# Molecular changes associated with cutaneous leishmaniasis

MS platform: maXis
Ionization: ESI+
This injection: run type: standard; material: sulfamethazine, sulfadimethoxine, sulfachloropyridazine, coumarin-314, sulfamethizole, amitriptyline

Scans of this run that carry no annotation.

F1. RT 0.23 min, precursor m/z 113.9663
mz	INTENSITY
90.9508	100.0
100.9465	13.0
108.9620	43.8
113.9670	4.2

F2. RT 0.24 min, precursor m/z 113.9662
mz	INTENSITY
89.9515	4.9
90.9498	100.0
96.0155	4.3
100.9463	15.1
108.9600	35.7

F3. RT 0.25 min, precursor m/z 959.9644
mz	INTENSITY
90.9788	8.0
122.9244	11.6
164.9193	7.6
182.9098	8.9
220.0012	11.3
234.9232	7.0
241.0906	11.3
245.9390	7.6
256.9598	7.3
267.9932	15.3
317.0468	8.6
357.9227	11.3
400.7906	7.6
421.1538	9.2
496.7358	8.0
497.2418	7.0
532.8637	7.3
588.5894	11.0
596.6161	7.3
678.9891	12.8
693.9588	8.0
709.7100	7.0
789.9838	11.6
799.5632	10.4
806.5182	9.2
859.3119	11.6
922.0060	7.6
959.9683	100.0

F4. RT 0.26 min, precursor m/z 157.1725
mz	INTENSITY
74.9395	19.3
84.0849	19.7
90.9506	24.2
97.0094	11.9
100.0311	9.8
105.9601	17.6
117.9470	8.2
119.0312	4.5
121.0370	13.9
131.9776	17.6
133.9802	12.7
134.9598	7.8
140.1473	59.8
142.0566	22.1
142.9529	16.4
142.9860	44.7
150.9691	9.0
151.9971	13.1
157.1721	100.0

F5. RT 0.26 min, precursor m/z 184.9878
mz	INTENSITY
74.9389	7.0
74.9560	7.2
84.9502	13.1
90.9513	31.7
91.9584	5.7
93.9586	5.7
94.9584	8.4
98.9737	15.5
100.9462	7.0
102.9593	20.0
113.9502	8.2
113.9665	30.3
114.9631	14.1
115.9637	9.4
116.9740	100.0
117.9828	49.5
118.9781	13.9
123.1251	8.6
127.9808	6.3
131.9760	11.9
132.9789	13.1
134.9834	12.3
142.9870	7.6
143.9640	7.6
144.9671	6.5
155.9702	6.5
159.9732	12.1
174.9883	10.4

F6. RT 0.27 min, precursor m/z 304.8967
mz	INTENSITY
75.0082	10.3
84.9604	8.3
90.9484	8.3
196.9008	10.5
212.9830	8.5
224.8965	4.6
227.8930	8.8
228.8627	6.8
230.9334	7.7
231.8943	6.3
239.8979	11.4
245.8927	15.4
261.9186	10.3
263.9075	100.0
264.9062	15.4
265.9053	13.4
266.9623	12.8
272.8787	11.7
276.9577	7.7
281.9146	24.2
282.9292	6.0
284.9238	6.8
286.9225	10.8
292.8642	7.7
300.9261	12.8
302.8997	6.8
303.1447	9.1

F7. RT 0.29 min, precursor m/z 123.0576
mz	INTENSITY
78.0356	14.7
80.0515	96.9
97.0012	15.6
106.0306	17.3
123.0586	100.0

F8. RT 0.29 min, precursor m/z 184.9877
mz	INTENSITY
75.9550	10.8
90.9492	17.8
93.9591	37.6
97.9712	30.9
102.9566	16.6
108.9607	15.9
113.9640	28.0
114.9635	21.0
116.9750	100.0
117.9841	18.2
118.9701	27.7
126.9738	11.5
131.9777	21.0
132.9796	9.9
136.9557	14.0
137.9540	12.7
141.9605	11.5
146.9810	10.2
148.9613	9.9
154.9696	32.2
155.9824	20.4
158.0079	11.1
158.9901	11.1
160.9714	15.0
164.9924	9.9
172.9697	13.4
174.9846	17.2
179.9858	11.1

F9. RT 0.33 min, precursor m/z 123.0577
mz	INTENSITY
78.0367	4.4
80.0518	100.0
95.0652	4.7
106.0293	4.1
115.0183	4.8
123.0575	85.8

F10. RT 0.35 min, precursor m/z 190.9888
mz	INTENSITY
74.9534	10.4
76.9336	10.4
84.9628	25.7
90.9508	34.4
100.9726	15.0
105.9732	10.7
108.9592	10.4
111.9867	10.4
112.0433	8.7
114.9732	10.4
117.0709	9.0
120.9830	10.7
121.9685	100.0
122.0819	11.3
123.9479	10.7
123.9668	49.4
128.9503	17.3
128.9873	11.3
131.9615	17.6
133.9616	9.5
136.9538	8.7
144.9627	17.6
146.9691	12.7
149.9575	11.6
151.9836	14.2
154.9644	17.1
162.9629	19.1
179.0005	14.2

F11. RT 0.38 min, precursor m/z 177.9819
mz	INTENSITY
84.9425	21.2
84.9620	37.7
85.9652	12.5
90.9507	37.7
91.0569	100.0
93.0630	17.3
94.0691	13.9
99.0036	12.5
100.9516	22.1
101.0054	16.0
107.9515	21.2
107.9752	13.9
108.9624	28.1
110.9637	13.4
113.9657	18.2
114.9686	28.1
118.9451	24.2
119.0502	23.8
125.9591	22.9
126.9265	10.0
134.9630	15.6
136.9226	14.3
136.9545	22.5
146.9632	10.8
146.9901	18.6
155.9693	17.7
160.1088	11.7
160.9484	13.9

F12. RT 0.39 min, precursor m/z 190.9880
mz	INTENSITY
74.9545	11.3
79.0437	16.6
84.9634	35.6
90.9513	19.4
93.0176	11.7
100.9548	11.7
100.9709	14.6
102.0132	14.6
105.9703	13.4
106.9679	10.5
114.9784	15.0
115.0584	15.4
116.9684	32.4
118.9819	19.4
121.9689	100.0
123.9670	10.1
129.0345	13.0
131.9647	10.5
132.9635	10.5
134.9760	17.4
136.9553	23.1
149.9527	16.6
150.9320	10.1
152.9809	10.1
153.9192	15.0
162.9704	10.9
165.0080	14.2
167.9692	14.2
